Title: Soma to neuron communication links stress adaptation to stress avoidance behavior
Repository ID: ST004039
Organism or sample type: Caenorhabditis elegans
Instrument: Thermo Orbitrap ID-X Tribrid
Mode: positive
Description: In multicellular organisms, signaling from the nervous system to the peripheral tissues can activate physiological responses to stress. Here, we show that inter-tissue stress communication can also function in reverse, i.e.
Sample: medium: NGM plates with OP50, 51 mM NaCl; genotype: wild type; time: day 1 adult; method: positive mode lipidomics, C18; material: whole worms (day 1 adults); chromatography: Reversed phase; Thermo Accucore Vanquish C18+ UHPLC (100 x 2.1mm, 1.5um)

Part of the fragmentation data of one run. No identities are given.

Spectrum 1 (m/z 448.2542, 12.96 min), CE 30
88.112 100
113.117 37
348.162 42
434.466 39

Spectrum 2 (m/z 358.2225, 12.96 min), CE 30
56.977 73
60.947 61
71.042 58
88.112 100
97.075 67
125.120 64
130.893 61
232.016 56

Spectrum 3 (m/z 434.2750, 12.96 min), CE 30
88.112 100
97.065 48
99.044 52
187.783 56

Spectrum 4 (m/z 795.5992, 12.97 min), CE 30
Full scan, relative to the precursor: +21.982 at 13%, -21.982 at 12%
86.096 6
87.092 3
139.973 3
146.982 7
184.073 100
185.077 20
186.077 15
187.081 3
343.402 3
448.120 3
612.506 7

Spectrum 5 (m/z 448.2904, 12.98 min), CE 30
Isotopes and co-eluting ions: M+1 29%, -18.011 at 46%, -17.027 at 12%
54.688 34
69.334 43
70.510 38
88.112 100
145.425 45
182.234 37
306.563 46

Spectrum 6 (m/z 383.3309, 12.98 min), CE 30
54.436 25
61.798 18
74.825 26
99.891 21
104.777 20
111.223 24
116.093 19
146.755 22
383.328 100

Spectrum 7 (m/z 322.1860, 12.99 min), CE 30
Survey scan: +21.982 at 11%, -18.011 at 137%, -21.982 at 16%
92.361 100
97.077 87
97.755 83
99.044 100
110.621 86
187.542 81

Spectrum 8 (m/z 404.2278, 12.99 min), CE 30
59.876 54
88.112 100
99.579 72
115.880 55
150.307 73
168.807 66
267.386 61

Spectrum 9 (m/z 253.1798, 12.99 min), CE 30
55.246 86
58.735 98
65.519 100
122.325 92
134.105 90
140.651 93

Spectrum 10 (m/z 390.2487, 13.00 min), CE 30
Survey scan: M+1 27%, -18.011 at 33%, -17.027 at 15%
58.891 10
71.085 16
116.094 12
149.023 100
167.033 23
240.909 11
245.115 10
287.966 13

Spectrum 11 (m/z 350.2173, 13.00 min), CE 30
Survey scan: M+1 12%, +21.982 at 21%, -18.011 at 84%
51.876 100
64.851 87
205.515 77

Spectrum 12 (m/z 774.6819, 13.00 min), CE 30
84.098 12
97.923 13
113.058 16
184.073 100
185.077 27
186.078 21
239.933 11
475.105 12

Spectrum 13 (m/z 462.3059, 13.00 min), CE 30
83.086 98
145.128 100
156.027 83
360.334 88

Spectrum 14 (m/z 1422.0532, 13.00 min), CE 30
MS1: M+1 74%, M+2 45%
184.073 90
551.497 100
590.525 90
608.432 81
1094.314 68

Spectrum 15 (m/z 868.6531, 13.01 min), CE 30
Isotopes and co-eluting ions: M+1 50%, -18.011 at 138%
172.435 26
184.073 100
526.355 28
620.378 32

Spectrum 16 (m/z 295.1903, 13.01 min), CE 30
158.841 81
194.389 100

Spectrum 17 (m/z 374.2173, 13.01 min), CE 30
76.333 100
86.871 94
88.263 85
128.480 92
147.796 92
193.682 82
276.083 92
365.849 81

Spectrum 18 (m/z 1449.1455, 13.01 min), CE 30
265.871 98
729.222 100

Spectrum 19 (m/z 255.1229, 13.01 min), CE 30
51.916 79
63.950 71
70.627 100
164.014 72
215.463 77

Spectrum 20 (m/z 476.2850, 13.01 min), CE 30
83.159 100
86.575 78
95.702 77

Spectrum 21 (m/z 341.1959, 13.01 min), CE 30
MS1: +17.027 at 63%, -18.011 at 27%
54.361 91
96.761 88
212.951 85
214.726 100

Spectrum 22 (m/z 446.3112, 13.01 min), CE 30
50.341 89
76.384 82
86.509 91
123.535 96
124.033 100
217.433 89

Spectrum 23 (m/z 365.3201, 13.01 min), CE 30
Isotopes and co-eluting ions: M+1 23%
89.066 48
286.272 55
305.699 47
348.779 57
365.319 100

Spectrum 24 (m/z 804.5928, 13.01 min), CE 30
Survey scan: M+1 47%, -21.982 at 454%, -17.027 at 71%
102.055 41
116.500 21
126.125 19
184.072 100
365.590 22

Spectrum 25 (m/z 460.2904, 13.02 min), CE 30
130.893 69
159.064 100
320.114 67
386.293 79

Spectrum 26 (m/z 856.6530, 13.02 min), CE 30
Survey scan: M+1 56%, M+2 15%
184.073 100
798.599 7

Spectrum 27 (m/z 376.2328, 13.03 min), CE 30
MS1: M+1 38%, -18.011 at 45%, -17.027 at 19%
97.066 90
121.996 100
150.980 81
153.091 90
157.045 89
180.030 73

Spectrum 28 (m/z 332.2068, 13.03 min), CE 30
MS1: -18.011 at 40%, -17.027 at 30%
57.757 83
74.274 78
140.365 85
156.763 100
172.305 86
179.448 86
225.935 82
271.441 79

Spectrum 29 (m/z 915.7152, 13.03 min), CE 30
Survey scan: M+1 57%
129.845 4
184.073 100
300.014 7
301.013 10
502.328 5
518.358 6
798.605 6
806.431 4

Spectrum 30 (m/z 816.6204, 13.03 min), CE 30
172.479 57
290.157 54
339.147 62
589.520 100

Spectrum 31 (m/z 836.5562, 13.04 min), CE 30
162.956 6
184.073 100
777.487 3

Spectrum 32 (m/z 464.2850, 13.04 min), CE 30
70.837 85
74.088 80
89.752 100
107.568 82
113.438 92
161.629 89
164.679 99
346.302 97

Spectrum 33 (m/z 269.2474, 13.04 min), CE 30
62.643 88
83.917 94
123.116 97
149.462 99
259.132 100

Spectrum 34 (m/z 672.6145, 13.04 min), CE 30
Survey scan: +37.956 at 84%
89.059 100
102.733 50
123.692 41
280.665 44
475.048 50

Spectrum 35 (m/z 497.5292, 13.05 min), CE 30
67.043 77
86.640 81
119.644 81
234.572 90
370.452 90
451.015 100

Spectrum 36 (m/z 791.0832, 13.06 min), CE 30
86.096 8
132.851 3
146.982 12
184.073 100
184.093 6
185.076 18
186.078 16
275.058 4
387.890 3
434.977 4
615.537 3

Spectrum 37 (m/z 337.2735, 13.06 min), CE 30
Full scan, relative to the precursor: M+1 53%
62.275 90
84.379 99
108.816 96
112.752 100
157.580 94
208.932 93
240.548 93

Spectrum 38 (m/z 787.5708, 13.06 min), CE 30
86.096 3
184.073 100
185.076 11

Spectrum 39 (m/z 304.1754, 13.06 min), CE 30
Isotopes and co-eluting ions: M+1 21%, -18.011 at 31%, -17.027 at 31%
50.799 94
71.098 100
73.775 96
100.237 98
263.491 94
267.564 90
277.017 89

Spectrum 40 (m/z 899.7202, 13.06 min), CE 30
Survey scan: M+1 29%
114.476 68
184.073 100
617.388 66

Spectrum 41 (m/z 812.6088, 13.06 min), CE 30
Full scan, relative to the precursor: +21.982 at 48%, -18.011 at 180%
127.971 8
184.073 100
185.077 19
213.176 7
507.252 8
723.294 6

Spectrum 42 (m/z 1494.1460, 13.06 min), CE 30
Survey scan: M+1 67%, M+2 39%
184.073 100
185.076 4
218.896 3
369.003 3
553.805 3
734.574 6
760.585 4
856.875 3

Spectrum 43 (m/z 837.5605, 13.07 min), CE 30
106.831 5
162.956 5
184.073 100
185.077 10

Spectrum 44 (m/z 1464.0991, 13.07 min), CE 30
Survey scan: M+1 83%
184.073 100
760.584 10
761.591 2

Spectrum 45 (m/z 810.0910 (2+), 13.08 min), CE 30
184.073 100
604.536 6
625.522 3
626.521 22
627.522 5
640.541 3
750.514 16
751.515 5

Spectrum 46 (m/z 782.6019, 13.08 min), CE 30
86.096 20
93.070 3
95.085 4
134.014 2
146.981 100
184.073 23
238.800 2
577.518 32
599.500 60
600.507 8
693.565 2
723.493 34
724.493 5

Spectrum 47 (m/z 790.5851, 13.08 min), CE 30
86.097 6
124.999 4
146.982 3
184.073 100
185.077 34
186.078 27
187.081 6

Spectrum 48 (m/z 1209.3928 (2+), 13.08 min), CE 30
184.074 100
216.743 48
227.810 47
456.928 57
1198.379 65
1429.147 61

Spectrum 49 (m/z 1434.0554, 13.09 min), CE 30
306.149 10
354.259 11
563.503 91
564.509 74
589.521 96
590.522 100
601.258 12
614.226 11
625.708 10
937.278 11

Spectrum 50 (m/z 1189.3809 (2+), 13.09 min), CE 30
184.073 100
186.214 20
315.899 18
438.466 18
1255.712 21

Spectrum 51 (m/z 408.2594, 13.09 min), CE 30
56.929 75
63.185 100
146.866 69
